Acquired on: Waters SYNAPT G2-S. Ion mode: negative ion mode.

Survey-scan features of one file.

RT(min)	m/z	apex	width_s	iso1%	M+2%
6.75	323.080	2.1e4	8	-	-
6.75	188.092	1.9e4	7	-	-
6.75	399.099	1.4e4	5	-	-
6.75	285.145	1.3e4	8	13	-
6.75	637.196	8.4e3	5	-	-
6.75	686.028	7.1e3	4	-	-
6.75	424.184	4.2e3	6	-	-
6.75	253.017	4.1e3	5	-	-
6.75	733.218	4.0e3	7	-	-
6.75	427.125	4.0e3	5	-	-
6.75	527.081	3.9e3	5	-	-
6.75	367.107	3.5e3	22	-	-
6.75	524.102	3.4e3	7	-	-
6.78	437.241	1.2e4	5	-	-
6.78	359.092	1.0e4	5	-	-
6.78	629.160	1.0e4	6	-	-
6.78	345.098	9.3e3	5	-	-
6.78	416.150	8.3e3	5	-	-
6.78	123.044	8.1e3	9	-	-
6.78	351.112	7.4e3	8	-	-
6.78	650.252	7.3e3	5	-	-
6.78	863.263	6.2e3	5	-	-
6.78	647.173	5.5e3	5	-	-
6.78	445.044	4.7e3	5	-	-
6.78	277.002	4.5e3	6	-	-
6.78	434.160	4.2e3	5	-	-
6.78	347.098	3.7e3	4	-	-
6.78	699.069	3.5e3	5	-	-
6.80	163.039	2.6e4	5	-	-
6.80	592.112	2.5e4	5	31	-
6.80	230.103	2.3e4	6	12	-
6.80	427.070	2.1e4	6	19	-
6.80	425.108	1.9e4	6	19	-
6.80	480.004	1.9e4	6	18	-
6.80	567.144	1.9e4	6	25	-
6.80	455.102	1.6e4	6	-	-
6.80	341.088	1.6e4	8	17	-
6.80	331.952	1.3e4	14	10	-
6.80	541.102	8.3e3	6	-	-
6.80	717.014	6.5e3	6	-	-
6.80	477.989	6.5e3	5	-	-
6.80	419.113	6.3e3	4	-	-
6.80	346.060	6.0e3	8	-	-
6.80	277.038	5.9e3	11	-	-
6.80	515.030	5.0e3	6	-	-
6.80	461.040	4.4e3	9	-	-
6.80	827.105	3.5e3	5	-	-
6.80	228.087	3.4e3	8	-	-
6.80	288.053	3.4e3	8	-	-
6.80	337.060	3.3e3	8	-	-
6.82	260.150	1.5e4	5	15	-
6.82	780.155	1.5e4	7	35	26
6.82	260.059	1.3e4	5	-	-
6.82	535.146	1.2e4	5	35	-
6.82	179.034	1.0e4	6	-	-
6.82	748.156	9.3e3	6	39	-
6.82	306.101	7.3e3	4	-	-
6.82	291.054	6.3e3	8	-	-
6.82	401.150	5.9e3	4	-	-
6.82	826.201	5.3e3	5	-	-
6.82	353.127	5.2e3	9	-	-
6.82	566.944	4.6e3	12	-	-
6.82	697.960	4.0e3	11	30	-
6.83	263.022	2.1e4	5	-	-
6.83	297.064	1.2e4	5	-	-
6.83	293.123	1.1e4	5	-	-
6.83	462.968	1.0e4	12	20	19
6.83	916.980	9.6e3	9	38	29
6.83	544.093	9.6e3	7	-	-
6.83	119.051	9.3e3	8	-	-
6.83	255.134	5.2e3	4	-	-
6.83	462.133	3.7e3	12	-	-
6.83	291.105	3.4e3	6	-	-
6.85	651.101	1.8e4	5	32	-
6.85	270.043	1.7e4	5	-	-
6.85	483.088	9.5e3	4	-	-
6.85	660.048	9.4e3	5	29	-
6.85	740.181	8.7e3	4	45	-
6.85	659.215	8.7e3	6	31	-
6.85	446.204	7.4e3	8	-	-
6.85	214.107	7.3e3	5	-	-
6.85	453.086	6.7e3	4	-	-
6.85	1099.107	6.6e3	4	-	-
6.85	492.044	5.6e3	5	-	-
6.85	399.177	5.5e3	5	-	-
6.85	281.069	5.5e3	6	-	-
6.85	443.113	4.1e3	6	-	-
6.85	656.177	3.3e3	4	-	-
6.87	166.062	1.6e4	5	-	-
6.87	304.050	1.3e4	5	21	-
6.87	656.127	9.9e3	4	-	-
6.87	181.086	9.5e3	5	-	-
6.87	264.984	8.4e3	5	-	-
6.87	303.054	6.8e3	6	-	-
6.87	731.027	5.4e3	5	-	-
6.87	248.989	5.3e3	6	-	-
6.87	407.100	5.3e3	6	-	-
6.87	886.094	5.0e3	4	44	-
6.87	796.285	4.9e3	4	-	-
6.87	1129.592	4.5e3	4	-	-
